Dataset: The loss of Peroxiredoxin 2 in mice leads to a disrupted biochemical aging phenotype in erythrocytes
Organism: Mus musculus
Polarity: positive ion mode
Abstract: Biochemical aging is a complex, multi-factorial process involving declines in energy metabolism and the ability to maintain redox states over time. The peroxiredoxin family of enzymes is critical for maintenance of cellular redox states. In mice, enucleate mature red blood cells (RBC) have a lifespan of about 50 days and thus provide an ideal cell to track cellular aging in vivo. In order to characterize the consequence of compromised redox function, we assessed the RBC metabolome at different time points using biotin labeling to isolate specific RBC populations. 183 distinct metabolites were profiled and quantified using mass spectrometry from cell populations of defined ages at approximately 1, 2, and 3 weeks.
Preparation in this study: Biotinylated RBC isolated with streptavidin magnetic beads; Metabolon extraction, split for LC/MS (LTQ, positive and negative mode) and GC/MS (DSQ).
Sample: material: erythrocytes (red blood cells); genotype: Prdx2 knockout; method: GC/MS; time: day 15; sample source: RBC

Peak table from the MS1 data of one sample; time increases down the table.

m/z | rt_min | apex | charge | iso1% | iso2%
146.4 | 13.38 | 1.1e5 | - | - | -
55.1 | 13.38 | 9.1e4 | - | - | -
221.2 | 13.38 | 1.0e5 | - | - | -
148.1 | 13.38 | 9.1e4 | - | - | -
71.2 | 13.39 | 7.0e4 | - | - | -
280.6 | 13.39 | 2.1e5 | - | - | -
117.0 | 13.39 | 8.2e4 | - | - | -
59.2 | 13.39 | 7.2e4 | - | - | -
205.5 | 13.39 | 7.0e4 | - | - | -
299.0 | 13.40 | 1.1e5 | 1 | 23 | -
57.1 | 13.40 | 7.5e4 | - | - | -
197.3 | 13.41 | 7.8e4 | - | - | -
95.1 | 13.42 | 7.1e4 | - | - | -
205.2 | 13.43 | 7.1e4 | - | - | -
325.3 | 13.44 | 8.5e4 | - | - | -
355.1 | 13.45 | 8.8e4 | - | - | -
206.4 | 13.46 | 2.4e5 | - | - | -
280.2 | 13.47 | 7.5e4 | - | - | -
192.4 | 13.47 | 8.2e4 | - | - | -
131.1 | 13.48 | 7.0e4 | - | - | -
401.1 | 13.49 | 7.0e4 | - | - | -
267.1 | 13.49 | 1.0e5 | - | - | -
311.3 | 13.53 | 9.2e4 | - | - | -
265.0 | 13.53 | 7.8e4 | - | - | -
134.2 | 13.53 | 7.3e4 | - | - | -
192.4 | 13.55 | 8.9e4 | - | - | -
177.1 | 13.55 | 8.0e4 | - | - | -
57.3 | 13.55 | 8.9e4 | - | - | -
325.3 | 13.55 | 8.4e4 | - | - | -
197.2 | 13.57 | 7.5e4 | - | - | -
135.1 | 13.58 | 9.9e4 | - | - | -
129.1 | 13.59 | 8.0e4 | - | - | -
311.2 | 13.59 | 1.4e5 | - | - | -
311.7 | 13.60 | 8.8e4 | - | - | -
341.3 | 13.60 | 2.2e5 | - | - | -
209.1 | 13.60 | 2.1e5 | - | - | -
355.1 | 13.60 | 1.4e5 | - | - | -
429.0 | 13.60 | 1.1e5 | - | - | -
221.3 | 13.61 | 1.0e5 | - | - | -
119.1 | 13.61 | 7.0e4 | - | - | -
55.1 | 13.62 | 1.1e5 | - | - | -
203.2 | 13.62 | 1.0e5 | - | - | -
204.1 | 13.62 | 9.3e4 | - | - | -
195.2 | 13.65 | 7.2e4 | - | - | -
325.8 | 13.65 | 7.2e4 | - | - | -
72.4 | 13.65 | 2.3e5 | - | - | -
205.2 | 13.65 | 1.1e5 | - | - | -
95.8 | 13.65 | 1.0e5 | - | - | -
280.0 | 13.65 | 7.3e4 | - | - | -
192.1 | 13.66 | 9.0e4 | - | - | -
117.2 | 13.66 | 9.6e4 | - | - | -
295.0 | 13.67 | 7.7e4 | - | - | -
267.0 | 13.68 | 1.2e5 | - | - | -
324.9 | 13.68 | 1.1e5 | - | - | -
311.3 | 13.68 | 8.6e4 | - | - | -
197.2 | 13.68 | 9.0e4 | - | - | -
129.1 | 13.68 | 8.3e4 | - | - | -
253.2 | 13.69 | 8.1e4 | - | - | -
206.2 | 13.69 | 2.0e5 | - | - | -
134.8 | 13.69 | 8.3e4 | - | - | -
177.1 | 13.69 | 8.1e4 | - | - | -
133.0 | 13.70 | 1.5e5 | - | - | -
342.6 | 13.72 | 8.7e4 | - | - | -
325.3 | 13.72 | 7.8e4 | - | - | -
264.9 | 13.73 | 9.1e4 | - | - | -
117.1 | 13.73 | 7.5e4 | - | - | -
57.2 | 13.73 | 7.5e4 | - | - | -
251.3 | 13.74 | 8.2e4 | - | - | -
343.1 | 13.75 | 8.5e4 | 1 | 24 | -
146.1 | 13.75 | 7.7e4 | - | - | -
72.3 | 13.77 | 1.8e5 | - | - | -
340.8 | 13.77 | 1.7e5 | - | - | -
354.9 | 13.77 | 9.9e4 | - | - | -
146.3 | 13.78 | 1.1e5 | - | - | -
299.1 | 13.79 | 1.1e5 | - | - | -
195.1 | 13.79 | 8.7e4 | - | - | -
341.4 | 13.80 | 1.5e5 | - | - | -
325.1 | 13.80 | 9.6e4 | - | - | -
191.5 | 13.80 | 9.8e4 | - | - | -
135.1 | 13.81 | 1.4e5 | 1 | 16 | -
129.1 | 13.82 | 7.3e4 | - | - | -
195.2 | 13.82 | 1.1e5 | - | - | -
103.2 | 13.82 | 7.0e4 | - | - | -
146.2 | 13.83 | 9.7e4 | - | - | -
206.4 | 13.83 | 2.7e5 | - | - | -
430.1 | 13.84 | 8.2e4 | - | - | -
324.8 | 13.85 | 1.1e5 | - | - | -
77.0 | 13.85 | 1.1e5 | - | - | -
194.1 | 13.85 | 7.7e4 | - | - | -
327.6 | 13.85 | 8.5e4 | - | - | -
132.6 | 13.85 | 8.2e4 | - | - | -
128.8 | 13.85 | 7.2e4 | - | - | -
205.1 | 13.86 | 1.2e5 | - | - | -
415.2 | 13.86 | 8.7e4 | - | - | -
249.1 | 13.87 | 9.8e4 | - | - | -
219.1 | 13.87 | 7.1e4 | - | - | -
253.0 | 13.88 | 7.1e4 | - | - | -
251.1 | 13.89 | 8.8e4 | - | - | -
355.4 | 13.89 | 1.0e5 | - | - | -
339.8 | 13.89 | 9.6e4 | - | - | -
